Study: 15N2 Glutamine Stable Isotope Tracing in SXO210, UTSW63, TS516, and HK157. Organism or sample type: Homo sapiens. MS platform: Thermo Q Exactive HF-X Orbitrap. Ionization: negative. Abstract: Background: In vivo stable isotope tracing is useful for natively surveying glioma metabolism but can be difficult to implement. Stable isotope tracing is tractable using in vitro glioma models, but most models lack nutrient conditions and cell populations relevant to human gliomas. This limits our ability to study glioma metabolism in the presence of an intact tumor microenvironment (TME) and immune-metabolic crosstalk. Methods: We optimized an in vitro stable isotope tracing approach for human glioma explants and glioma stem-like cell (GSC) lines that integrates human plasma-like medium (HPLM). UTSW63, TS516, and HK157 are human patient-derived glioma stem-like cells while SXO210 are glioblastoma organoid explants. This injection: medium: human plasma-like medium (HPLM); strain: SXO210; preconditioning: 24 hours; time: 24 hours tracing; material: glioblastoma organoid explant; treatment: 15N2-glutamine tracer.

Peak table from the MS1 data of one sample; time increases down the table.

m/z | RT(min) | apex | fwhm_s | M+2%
125.900 | 1.09 | 5.3e5 | 7 | -
156.991 | 1.09 | 4.9e5 | 5 | -
134.865 | 1.09 | 3.1e5 | 20 | -
848.319 | 1.11 | 6.2e5 | 3 | -
429.374 | 1.11 | 5.9e5 | 5 | -
598.315 | 1.11 | 5.7e5 | 14 | -
118.992 | 1.11 | 5.3e5 | 14 | -
805.296 | 1.11 | 4.8e5 | 6 | -
147.946 | 1.11 | 4.0e5 | 11 | -
233.154 | 1.11 | 3.6e5 | 14 | -
648.010 | 1.11 | 3.3e5 | 10 | -
219.175 | 1.11 | 3.3e5 | 8 | -
280.952 | 1.11 | 3.3e5 | 10 | -
311.099 | 1.11 | 3.0e5 | 8 | -
171.832 | 1.11 | 2.9e5 | 8 | -
99.006 | 1.11 | 2.5e5 | 6 | -
396.348 | 1.11 | 2.2e5 | 10 | -
212.979 | 1.13 | 6.8e5 | 9 | -
416.022 | 1.13 | 6.5e5 | 5 | -
341.270 | 1.13 | 6.1e5 | 12 | -
186.113 | 1.13 | 6.0e5 | 11 | -
396.030 | 1.13 | 6.0e5 | 7 | -
336.327 | 1.13 | 5.5e5 | 10 | -
395.389 | 1.13 | 5.4e5 | 11 | -
526.014 | 1.13 | 5.4e5 | 9 | -
101.024 | 1.13 | 5.4e5 | 65 | -
353.200 | 1.13 | 5.3e5 | 12 | -
840.269 | 1.13 | 4.9e5 | 6 | -
485.348 | 1.13 | 4.8e5 | 9 | -
434.266 | 1.13 | 4.7e5 | 8 | -
564.536 | 1.13 | 4.5e5 | 6 | -
157.087 | 1.13 | 4.4e5 | 19 | -
381.232 | 1.13 | 4.3e5 | 8 | -
787.285 | 1.13 | 4.2e5 | 8 | -
310.275 | 1.13 | 4.2e5 | 9 | -
448.324 | 1.13 | 4.0e5 | 6 | -
819.518 | 1.13 | 4.0e5 | 9 | -
300.938 | 1.13 | 3.9e5 | 10 | -
417.211 | 1.13 | 3.9e5 | 17 | -
692.340 | 1.13 | 3.9e5 | 6 | -
